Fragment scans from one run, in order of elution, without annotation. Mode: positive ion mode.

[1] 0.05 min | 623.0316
    540.0058/10000
    623.0322/8751
    477.9896/3760
    558.0189/3703
    475.9937/2550
    393.9703/2243
    455.9877/2121
    415.9713/1605
    413.9766/1583
    331.9554/1433
    351.9572/1032
    541.0115/972
    457.9842/804
    289.9416/645

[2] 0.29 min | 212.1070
    125.0050/10000
    98.9886/2517
    184.0766/1758
    212.1081/803
    143.0133/406

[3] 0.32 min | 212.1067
    125.0051/10000
    184.0765/2069
    98.9907/1974
    212.1043/974
    125.0756/959
    153.0346/580
    124.9710/407

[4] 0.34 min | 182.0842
    119.0534/10000
    136.0807/8477
    95.0558/5308
    123.0495/4712
    107.0545/2654
    118.0690/1903
    124.0538/1304
    147.0503/1252
    137.0873/889
    180.0910/889
    165.0641/663
    110.0413/652
    135.0374/427
    135.0971/427

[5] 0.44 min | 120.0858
    103.0599/10000
    120.0874/2113
    102.0536/2018
    118.0701/1147
    104.0639/702

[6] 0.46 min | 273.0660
    126.0158/10000
    144.0278/4089
    142.0103/1614
    187.0321/1020
    125.0087/827
    127.0195/692
    99.0076/580
    128.0117/468

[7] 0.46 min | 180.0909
    180.0910/10000
    153.0439/6079
    110.0410/5908
    136.0777/5791
    119.0553/4998
    123.0511/2214
    95.0553/2010
    122.0645/1567
    162.0830/1484
    137.0870/1425
    128.0509/1365
    135.0355/1233
    168.0334/1047
    137.0581/945

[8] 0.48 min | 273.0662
    126.0174/10000
    144.0259/4399
    142.0092/1514
    187.0323/1498
    125.0088/1449
    99.0096/1099
    116.0338/639
    127.0062/568
    127.0233/536

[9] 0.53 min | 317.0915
    126.0172/10000
    144.0285/4937
    213.0448/1467
    149.0632/1234
    231.0484/1140
    99.0093/1039
    153.0804/787
    213.0217/731
    145.0667/712
    127.0029/693
    208.0802/611
    117.1100/592
    134.0455/542
    128.0109/497

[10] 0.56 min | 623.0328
    540.0071/10000
    623.0348/8850
    477.9915/4392
    558.0169/3273
    393.9722/3053
    475.9948/2174
    413.9771/1991
    455.9903/1856
    415.9719/1633
    541.0094/1321
    331.9563/1265
    351.9567/1170
    457.9865/831
    287.9439/764

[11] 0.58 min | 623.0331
    540.0062/10000
    623.0326/7752
    477.9922/3876
    558.0174/2809
    455.9876/2174
    475.9960/2105
    393.9706/1960
    413.9798/1831
    331.9541/1397
    415.9703/1382
    541.0092/1185
    289.9433/855
    351.9629/800
    457.9794/682

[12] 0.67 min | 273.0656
    126.0172/10000
    144.0269/4368
    142.0090/1903
    125.0092/1083
    187.0349/1074
    127.0197/714
    99.0059/688
    128.0117/655

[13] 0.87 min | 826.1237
    622.0285/10000
    188.0733/6768
    623.0320/1650
    205.0814/1169
    205.0960/1137
    189.0764/891
    206.0749/760
    540.0178/677
    146.0618/673
    159.0794/449
    624.0402/445

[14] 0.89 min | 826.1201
    622.0243/10000
    188.0727/6055
    205.0994/1646
    623.0326/940
    189.0692/670
    146.0566/573
    621.8935/483

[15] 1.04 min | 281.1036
    149.0270/10000
    136.0696/2229
    150.0350/1798
    121.0308/1382
    167.0299/1240
    180.1238/1083
    107.0919/950
    163.0494/927
    107.0523/754
    134.0736/730
    221.1010/597
    138.9939/589
    106.0702/549
    111.0367/549

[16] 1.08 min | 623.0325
    540.0064/10000
    623.0318/8539
    477.9889/4006
    558.0170/3566
    475.9912/2355
    393.9712/2181
    455.9874/1894
    331.9537/1511
    413.9745/1390
    415.9706/1369
    541.0102/1066
    289.9426/766
    351.9568/742
    457.9857/732

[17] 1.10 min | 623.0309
    540.0057/10000
    623.0317/9666
    477.9890/3634
    558.0179/3520
    393.9698/2319
    475.9933/2186
    455.9855/2059
    415.9745/1646
    413.9777/1585
    331.9556/1198
    541.0097/1114
    289.9439/984
    351.9568/854
    291.9380/600

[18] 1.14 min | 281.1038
    149.0287/10000
    136.0638/6411
    162.0410/2600
    150.0217/925
    121.0340/824
    136.0302/809
    204.0817/766
    137.0732/759
    179.0878/621
    150.0444/614
    126.0288/607
    179.0209/600
    249.1068/592
    177.1102/578

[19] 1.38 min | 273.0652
    126.0161/10000
    142.0102/1530
    125.0082/1489
    156.0134/1008
    128.0159/962
    187.0302/905
    127.0180/893
    99.0081/697
    144.0302/622
    210.0170/513

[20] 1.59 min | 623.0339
    540.0075/10000
    623.0317/8200
    477.9897/3776
    558.0171/3214
    475.9926/2371
    393.9702/2226
    455.9872/2141
    415.9744/1616
    413.9767/1383
    541.0097/1320
    351.9610/1047
    331.9536/962
    289.9464/791
    457.9848/675

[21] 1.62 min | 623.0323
    540.0052/10000
    623.0325/9282
    477.9881/4046
    558.0161/3512
    393.9713/2689
    475.9928/2547
    455.9869/2188
    415.9742/1553
    413.9791/1352
    331.9536/1293
    541.0084/1288
    351.9572/1107
    289.9476/948
    457.9832/595

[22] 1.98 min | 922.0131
    922.0211/10000
    301.1331/3572
    177.0509/706
    419.0594/624
    790.0167/591
    225.0770/550

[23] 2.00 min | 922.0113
    922.0209/10000
    301.1424/2515
    302.1472/999
    597.1201/803
    301.0876/712
    337.1109/615
    508.0384/531
    644.0168/531

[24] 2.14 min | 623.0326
    540.0070/10000
    623.0306/8464
    477.9878/3483
    558.0179/3176
    475.9939/2686
    393.9720/2219
    455.9871/2158
    413.9767/1664
    331.9544/1394
    415.9734/1316
    541.0065/1177
    351.9601/1142
    457.9788/825
    289.9434/614

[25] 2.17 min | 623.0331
    540.0052/10000
    623.0326/9115
    477.9893/3691
    558.0181/3411
    475.9940/2599
    393.9705/2537
    455.9882/2110
    413.9746/1819
    415.9720/1737
    331.9553/1215
    541.0085/1181
    351.9606/1107
    289.9416/737
    478.9914/625

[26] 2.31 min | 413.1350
    136.0652/10000
    162.0473/7134
    281.0845/1703
    163.0456/1098
    102.0663/877
    175.1223/811
    230.0838/678
    194.0598/626
    194.0343/604
    264.0175/575
    155.0551/545
    254.1285/545
    241.1254/538
    104.1161/531

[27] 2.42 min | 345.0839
    126.0171/10000
    144.0289/5127
    327.0789/4844
    142.0114/1509
    328.0828/1436
    233.0424/1334
    146.0182/1233
    251.0465/1059
    173.0938/1001
    224.0973/936
    127.0164/906
    241.0479/892
    152.0691/790
    130.0933/754

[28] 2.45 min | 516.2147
    340.1804/10000
    341.1767/2898
    196.0703/1204
    342.1927/414

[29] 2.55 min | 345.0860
    126.0173/10000
    144.0256/5659
    327.0813/1566
    327.0553/785
    128.0108/685
    259.0512/627
    233.0373/615
    116.0334/609
    99.0071/573
    328.0849/521
    142.0192/479
    125.0114/467
    241.0453/454
    152.0662/445

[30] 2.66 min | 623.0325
    540.0071/10000
    623.0323/9466
    477.9918/3832
    558.0141/3246
    393.9731/2535
    475.9927/2443
    455.9870/1925
    413.9784/1748
    415.9705/1430
    541.0115/1399
    331.9541/1284
    351.9604/1135
    457.9853/710
    373.9668/701

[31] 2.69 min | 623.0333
    540.0074/10000
    623.0315/9396
    477.9913/4083
    558.0167/3667
    475.9927/2604
    393.9704/2135
    455.9863/2063
    413.9767/1924
    415.9722/1579
    331.9550/1491
    541.0098/1387
    351.9606/916
    289.9428/818
    457.9815/771

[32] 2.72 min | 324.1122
    264.0880/10000
    221.0483/4429
    266.0868/4097
    156.1048/3044
    182.0529/2725
    223.0439/2661
    235.0600/2355
    233.0388/2106
    251.0517/2010
    265.0984/1864
    208.0378/1787
    324.1141/1615
    207.0330/1429
    186.0808/1251

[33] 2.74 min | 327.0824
    182.0520/10000
    208.0303/6807
    153.0749/4709
    233.0372/4099
    251.0462/3535
    266.0902/3132
    223.0469/2207
    152.0658/1844
    209.0333/1505
    265.1034/1473
    215.0271/1333
    165.0264/1323
    228.0942/1174
    168.0578/889

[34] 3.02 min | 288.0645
    142.0106/10000
    126.0162/7051
    140.0310/6606
    202.0317/5239
    125.0094/4299
    120.0859/1214
    203.0249/933
    113.0200/792
    136.0639/698
    161.0807/694
    141.9747/614
    124.9817/609
    201.9929/586
    128.1130/572

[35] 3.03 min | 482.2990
    229.1566/10000
    155.0853/6846
    127.0932/4722
    230.1625/1608
    197.1318/1573
    110.0727/1328
    211.1503/1097
    120.0870/1042
    171.0835/1015
    236.1448/1008
    217.0757/1002
    181.0701/954
    260.1956/927
    147.1185/906

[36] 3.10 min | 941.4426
    941.4457/10000
    451.2689/2712
    491.1675/1318
    175.1163/974
    136.0771/764
    452.2665/721
    288.2042/525
    279.1071/453
    213.0888/406
    336.1062/391
    451.2061/366
    566.1959/359
    137.0826/351
    358.1599/351

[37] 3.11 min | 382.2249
    120.0853/10000
    175.1209/3474
    176.1083/2373
    221.1292/2035
    231.1169/1812
    286.1529/1737
    129.1051/1603
    120.0589/1393
    201.1309/1315
    268.1522/1305
    110.0770/1259
    186.0922/1231
    158.0985/1212
    173.1319/1189

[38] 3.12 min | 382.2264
    120.0850/10000
    175.1238/5293
    173.1347/3928
    121.0902/3013
    176.1098/2959
    286.1527/2556
    186.0951/2494
    136.0793/1907
    269.1227/1907
    303.1848/1465
    185.1668/1366
    176.0852/1312
    221.1287/1305
    242.1145/1305

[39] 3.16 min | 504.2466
    209.0935/10000
    187.1119/9297
    181.1006/6211
    258.1452/5635
    136.0786/5620
    275.1731/5474
    257.1577/3811
    395.1840/3472
    129.1070/3171
    422.2440/3171
    147.1172/3076
    324.1165/2871
    283.1411/2788
    165.1076/2673

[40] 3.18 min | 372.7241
    175.1250/10000
    181.1012/7100
    183.1170/5205
    316.1793/4119
    288.1964/3960
    153.1047/3884
    271.1718/3760
    229.1317/3511
    245.0939/3496
    284.1884/2322
    110.0780/2129
    370.2515/2129
    120.0881/2067
    280.1613/2010

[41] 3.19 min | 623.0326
    540.0051/10000
    623.0322/8740
    477.9889/4047
    558.0171/3584
    475.9959/2459
    393.9717/2330
    455.9869/1857
    413.9720/1470
    331.9548/1305
    541.0038/1009
    415.9711/971
    351.9575/944
    457.9845/735
    289.9446/710

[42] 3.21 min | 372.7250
    175.1221/10000
    245.0975/5034
    181.0935/4609
    158.0961/4031
    271.1788/3682
    316.1889/3115
    183.1156/2878
    156.1154/2798
    153.1078/2607
    219.1213/2568
    110.0757/2520
    280.1663/2377
    203.1209/2218
    211.1122/2043

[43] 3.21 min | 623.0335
    540.0060/10000
    623.0338/8874
    477.9904/3771
    558.0142/3362
    455.9873/2353
    475.9951/2129
    393.9696/2042
    413.9756/1394
    415.9691/1239
    331.9556/1212
    541.0135/1163
    289.9440/876
    351.9596/776
    539.9208/688

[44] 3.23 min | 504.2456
    209.0928/10000
    136.0775/8813
    187.1081/8062
    258.1471/5366
    181.1020/5142
    395.1878/4551
    147.1182/4299
    324.1190/4255
    120.0842/4153
    129.1055/3352
    257.1648/3091
    201.1267/3027
    275.1748/2827
    283.1427/2262

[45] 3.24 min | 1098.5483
    1098.5569/10000
    407.2235/2681
    775.4368/1155
    506.2583/1138
    534.2547/970
    535.2573/887
    494.2552/818
    421.1730/676
    408.2265/622
    776.4409/613
    814.8307/525
    495.2718/516
    565.2995/488
    310.1805/442

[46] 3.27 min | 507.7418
    201.1262/10000
    136.0807/2703
    187.1101/1738
    183.1149/1565
    229.1236/1486
    202.1291/1411
    230.1516/1113
    294.1449/1072
    217.0780/986
    129.1072/947
    141.1068/867
    380.1431/850
    147.1137/845
    407.2384/690

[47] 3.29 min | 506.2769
    201.1249/10000
    136.0794/4971
    187.1092/2201
    299.1375/1971
    129.1053/1930
    327.1354/1797
    294.1476/1423
    249.1620/1344
    183.1139/1337
    147.1173/1317
    230.1467/1174
    130.0870/1097
    156.1023/1090
    229.1209/1068

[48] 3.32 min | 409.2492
    249.1005/10000
    221.1057/5312
    129.1071/2869
    197.1303/2413
    201.1280/2343
    130.0896/2004
    169.1358/1785
    334.1840/1620
    362.1763/1620
    147.1108/1595
    260.2038/1423
    204.0803/1328
    250.1029/1321
    243.1391/1298

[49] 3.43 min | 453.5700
    215.1414/10000
    159.0924/5112
    243.1344/3799
    185.1707/3245
    197.1295/3188
    175.1198/2537
    110.0781/2318
    215.1095/2241
    328.1937/2092
    226.1232/1951
    130.0717/1906
    274.1194/1893
    229.1330/1713
    451.2353/1674

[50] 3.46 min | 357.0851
    126.0181/10000
    144.0290/4563
    142.0100/3596
    125.0093/2947
    224.0106/2720
    238.0286/2371
    211.0328/2209
    193.0207/1938
    120.0884/1597
    127.0153/1315
    129.1116/1255
    175.1241/1152
    225.0472/1080
    136.0794/948

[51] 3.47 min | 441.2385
    136.0807/10000
    175.0916/6021
    244.1659/5352
    191.0857/4978
    120.0856/2102
    201.1254/2080
    183.1506/1884
    163.0546/1810
    147.0625/1721
    129.1044/1486
    229.1236/1418
    147.1148/1412
    187.1101/1401
    226.1616/1306

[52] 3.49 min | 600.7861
    189.0905/10000
    217.0840/6616
    171.0809/2343
    260.1973/1982
    245.1263/1907
    147.1194/1613
    407.2638/1554
    154.0541/1460
    392.1942/1410
    403.1458/1201
    190.0937/1151
    217.1349/1125
    316.0918/1047
    473.2872/931

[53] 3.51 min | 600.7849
    189.0899/10000
    217.0837/6519
    245.1290/2489
    171.0813/2430
    147.1160/1804
    260.1978/1674
    154.0542/1598
    407.2693/1586
    392.2016/1309
    217.1149/1210
    218.0869/1190
    316.0981/1132
    120.0888/1105
    217.1410/1095

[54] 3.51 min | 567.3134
    325.1899/10000
    212.1041/8433
    169.1360/8013
    197.1299/5518
    565.2902/5088
    187.1089/4155
    214.1572/3777
    136.0813/3755
    260.1983/3584
    129.1046/3555
    130.0909/3293
    147.1168/3123
    418.2515/2922
    567.3167/2729

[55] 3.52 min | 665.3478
    324.1684/10000
    183.1536/6611
    197.1294/5254
    227.1173/4602
    169.1394/2996
    211.1474/2974
    235.1240/1931
    136.0831/1849
    110.0781/1804
    602.3187/1490
    306.1566/1458
    374.2094/1434
    310.2088/1423
    325.1699/1364

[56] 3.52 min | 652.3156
    170.0599/10000
    172.0752/6636
    458.2756/4141
    476.2863/2527
    201.1289/2247
    269.1958/2051
    652.3188/1901
    169.1358/1840
    197.1229/1583
    196.0668/1569
    187.0810/1538
    129.1123/1448
    120.0834/1433
    126.0720/1365

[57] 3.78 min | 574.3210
    380.2782/10000
    398.2891/8940
    321.2064/2507
    381.2818/2505
    399.2939/1841
    574.3238/1764
    121.1066/1322
    177.1681/1191
    109.1046/1140
    219.1739/920
    201.1650/819
    171.0701/717
    144.1023/663
    175.1557/515

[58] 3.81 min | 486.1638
    183.0798/10000
    165.0686/4014
    211.0755/1865
    197.0959/1083
    113.0397/972
    211.1125/946
    229.0873/854
    184.0807/843
    440.1182/673
    139.0914/620
    166.0755/609
    126.0179/505
    187.0402/449
    484.2815/427

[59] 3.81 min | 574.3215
    380.2786/10000
    398.2876/5962
    381.2784/2272
    120.0821/1416
    380.2354/1416
    574.3199/1263
    136.0802/1197
    233.1649/1179
    321.2029/1160
    399.2828/1045
    399.2108/984
    185.0927/978
    109.1069/954
    153.1360/954

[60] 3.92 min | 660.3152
    484.2791/10000
    660.3112/3760
    466.2721/2810
    485.2794/2260
    120.0867/753
    486.2691/643
    467.2524/572
    189.0886/567
    217.0844/554
    173.1369/506
    213.0895/486
    484.1631/436
    482.2984/428
    242.1523/423

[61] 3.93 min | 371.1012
    126.0156/10000
    144.0267/6455
    142.0126/4573
    224.0135/3301
    252.0493/1929
    211.0280/1890
    167.0485/881
    195.1149/881
    99.0060/849
    205.9974/843
    143.9762/798
    135.0486/747
    212.0311/677
    222.0836/658

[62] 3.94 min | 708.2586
    306.0591/10000
    334.0513/9692
    130.0540/8828
    265.0341/7432
    231.0439/7344
    235.0235/3711
    282.1726/3711
    372.0672/3342
    153.1314/3198
    199.0751/2888
    538.1269/2874
    409.0862/2820
    289.0318/2581
    177.0368/2563

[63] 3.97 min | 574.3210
    398.2882/10000
    380.2791/6270
    177.1663/3318
    399.2872/2225
    574.3223/2074
    171.0683/1892
    381.2832/1630
    109.1065/1378
    121.1061/1267
    135.1201/687
    219.1759/654
    107.0906/623
    201.1682/560
    144.1015/527

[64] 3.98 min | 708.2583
    231.0430/10000
    306.0590/8564
    130.0539/7261
    334.0535/7046
    265.0324/5869
    282.1735/3572
    538.1282/2837
    235.0202/2751
    177.0359/2549
    289.0354/2529
    211.0229/2372
    364.0562/2366
    409.0759/2247
    308.0927/2090

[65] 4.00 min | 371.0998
    126.0160/10000
    142.0128/4448
    114.0238/1265
    125.0069/1172
    96.0155/707
    119.0898/678
    185.1374/635
    131.0879/601
    195.0335/543
    98.0907/528
    285.0704/523
    152.0352/504
    175.1205/465
    274.0386/436

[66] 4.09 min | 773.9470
    462.2661/10000
    480.2765/4192
    463.2686/2930
    498.2865/2854
    337.2519/1543
    481.2800/1273
    516.2974/1013
    464.2666/860
    499.2904/818
    482.2788/411
    338.2553/402

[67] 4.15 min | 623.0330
    540.0054/10000
    623.0317/9966
    477.9901/3865
    558.0162/3156
    475.9943/2356
    393.9711/2307
    455.9869/2036
    413.9752/1514
    415.9715/1413
    331.9538/1267
    541.0090/1170
    457.9834/688
    351.9604/676
    289.9437/661

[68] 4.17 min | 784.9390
    538.2803/10000
    462.2672/8369
    539.2827/3347
    480.2739/3149
    463.2691/2551
    520.2701/2286
    498.2855/1942
    337.2507/1653
    481.2833/1039
    540.2820/978
    464.2704/936
    502.2582/864
    499.2882/816
    516.3041/799

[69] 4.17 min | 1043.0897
    538.2802/10000
    498.2870/6714
    480.2778/6655
    462.2681/6069
    516.2971/4568
    1031.5975/4216
    539.2872/3108
    1032.5996/2849
    499.2899/2352
    463.2722/2023
    481.2791/1970
    1033.6074/1421
    540.2800/1221
    517.3025/1088

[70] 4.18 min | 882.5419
    462.2663/10000
    480.2769/2406
    463.2665/2283
    337.2493/1638
    498.2800/763
    338.2520/742
    464.2684/655
    481.2758/501
    319.2481/422

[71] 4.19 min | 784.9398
    538.2792/10000
    462.2670/9307
    480.2758/3857
    539.2835/3364
    463.2680/2837
    520.2714/2229
    498.2841/1882
    337.2519/1572
    481.2807/1403
    540.2734/886
    464.2685/876
    502.2592/845
    413.2674/808
    516.2998/678

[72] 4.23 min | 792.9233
    462.2635/10000
    463.2698/3250
    480.2770/3081
    337.2485/2104
    538.2719/1858
    498.2849/1844
    464.2664/986
    500.2148/886
    481.2802/847
    516.2963/816
    554.2486/809
    520.2648/601
    499.2907/538
    539.2856/538

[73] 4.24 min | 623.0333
    540.0065/10000
    623.0314/9282
    477.9905/3910
    558.0175/3457
    393.9702/2731
    475.9939/2243
    455.9865/2163
    413.9777/1753
    415.9729/1507
    541.0068/1209
    331.9526/1193
    351.9613/929
    457.9834/818
    289.9430/747

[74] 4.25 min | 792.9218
    462.2681/10000
    480.2763/3726
    463.2694/2578
    538.2794/2189
    498.2859/2095
    337.2492/1580
    481.2805/1025
    464.2670/966
    338.2572/721
    520.2643/690
    500.2196/677
    539.2885/668
    516.2993/620
    499.2970/577

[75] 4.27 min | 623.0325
    540.0058/10000
    623.0311/9337
    477.9895/4378
    558.0167/3623
    475.9940/2584
    393.9693/2410
    455.9889/2304
    413.9772/1592
    331.9540/1436
    415.9732/1402
    541.0091/1342
    351.9617/1093
    289.9436/785
    457.9822/678

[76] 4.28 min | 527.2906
    462.2688/10000
    337.2535/4419
    502.2578/4231
    148.0080/4092
    520.2652/4009
    463.2711/3806
    484.2459/3228
    395.2586/2849
    413.2671/2468
    319.2458/1959
    126.0280/1482
    338.2585/1460
    227.1451/1447
    208.0683/1210

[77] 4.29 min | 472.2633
    201.0890/10000
    155.1467/9072
    179.1481/7773
    213.0885/7266
    326.1991/7163
    137.1373/6982
    130.0548/6758
    197.1572/5913
    298.1962/5098
    147.0804/4675
    95.0912/4216
    308.1830/3738
    151.1542/3508
    142.0528/2174

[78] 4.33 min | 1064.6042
    462.2660/10000
    480.2758/4910
    498.2872/3149
    463.2716/2903
    538.2806/1908
    516.2996/1605
    337.2510/1431
    481.2815/1092
    517.3046/859
    464.2643/858
    499.2870/830
    482.2815/667
    539.2745/665
    554.2622/591

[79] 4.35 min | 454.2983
    390.2986/10000
    283.2424/9175
    354.2838/3953
    175.1551/3074
    372.2861/2708
    284.2447/2595
    391.3068/2421
    201.1675/2034
    149.1378/1987
    108.0560/1942
    117.0773/1479
    119.0913/1418
    215.1791/1343
    301.2512/1335

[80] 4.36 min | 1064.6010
    462.2642/10000
    498.2898/4646
    480.2789/4429
    463.2677/2568
    538.2816/2288
    560.2657/1321
    337.2499/1243
    481.2902/1185
    516.2804/1158
    464.2744/1116
    499.2917/1002
    554.2498/839
    338.2566/756
    520.2700/657

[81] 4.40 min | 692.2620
    231.0456/10000
    306.0568/8818
    334.0501/7461
    130.0538/6914
    265.0319/5918
    235.0204/3879
    199.0673/3472
    475.0951/2625
    364.0639/2546
    177.0359/2522
    353.2172/2089
    181.0610/1815
    266.0366/1724
    211.0228/1687

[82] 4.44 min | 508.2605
    508.2625/10000
    348.1794/3350
    320.1834/2284
    266.1126/2115
    312.1164/2104
    333.2040/1576
    249.0866/1548
    267.0977/1102
    451.2386/890
    347.1932/872
    183.0786/760
    294.1055/707
    349.1844/662
    490.2619/602

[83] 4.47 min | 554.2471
    554.2444/10000
    536.2315/1381
    109.1043/646
    475.3505/600
    184.0778/586
    484.2540/583
    130.0563/546
    148.0058/509
    502.2507/506
    147.1204/503
    186.1056/489
    538.2809/466
    126.0257/456
    199.1582/442

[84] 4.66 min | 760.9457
    464.2817/10000
    522.2855/5542
    504.2733/2607
    465.2849/2448
    486.2664/2087
    523.2864/1627
    482.2915/1162
    462.2669/883
    466.2877/722
    487.2699/677
    505.2740/673
    483.2914/495
    524.2847/410

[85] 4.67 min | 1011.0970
    464.2810/10000
    522.2868/9072
    482.2909/4980
    465.2856/3201
    523.2902/3057
    500.3011/2137
    480.2772/1635
    462.2657/1614
    504.2747/1285
    466.2860/1282
    483.3002/1259
    498.2917/1208
    524.2886/1044
    516.3005/819

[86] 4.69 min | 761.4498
    464.2843/10000
    522.2885/5488
    465.2859/2585
    504.2719/1865
    523.2900/1826
    486.2596/1519
    482.2981/1138
    505.2744/896
    524.2802/757
    466.2841/747
    462.2652/583
    339.2658/573
    487.2682/460
    126.0267/451

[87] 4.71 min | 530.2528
    145.0660/10000
    222.1880/7856
    308.1693/5566
    280.1748/4927
    263.1505/3779
    283.2453/2683
    239.1525/2384
    357.2421/2229
    309.1680/2146
    455.2095/1871
    199.0756/1841
    211.0727/1748
    155.1483/1614
    223.1824/1587

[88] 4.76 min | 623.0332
    540.0059/10000
    623.0322/9396
    477.9906/4061
    558.0172/2951
    475.9920/2389
    393.9718/2325
    455.9884/2101
    331.9546/1613
    413.9763/1565
    415.9734/1559
    541.0088/1332
    351.9592/1090
    289.9471/778
    457.9836/738

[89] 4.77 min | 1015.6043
    464.2808/10000
    462.2653/3967
    465.2878/3284
    482.2927/2559
    500.3025/2355
    480.2770/1840
    466.2852/1220
    463.2756/1031
    522.2881/999
    498.2922/880
    483.2992/783
    337.2484/740
    501.3085/690
    481.2715/594

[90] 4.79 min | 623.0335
    540.0068/10000
    623.0326/9581
    477.9896/3997
    558.0179/3522
    455.9877/2293
    393.9704/2284
    475.9933/2267
    413.9767/1585
    415.9714/1523
    331.9540/1281
    541.0056/1267
    351.9638/945
    457.9831/687
    289.9456/578

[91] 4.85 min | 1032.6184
    464.2811/10000
    465.2857/2615
    482.2968/2203
    500.3013/1196
    466.2860/1028
    483.2882/526
    399.3253/407

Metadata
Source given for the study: animalia
Mass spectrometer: maXis
Preparation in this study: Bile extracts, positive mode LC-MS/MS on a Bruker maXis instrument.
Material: bile
Method: positive mode LC-MS/MS, maXis
Study: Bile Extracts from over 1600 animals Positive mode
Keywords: Bile Acids, Animals, Bile Salts
MassIVE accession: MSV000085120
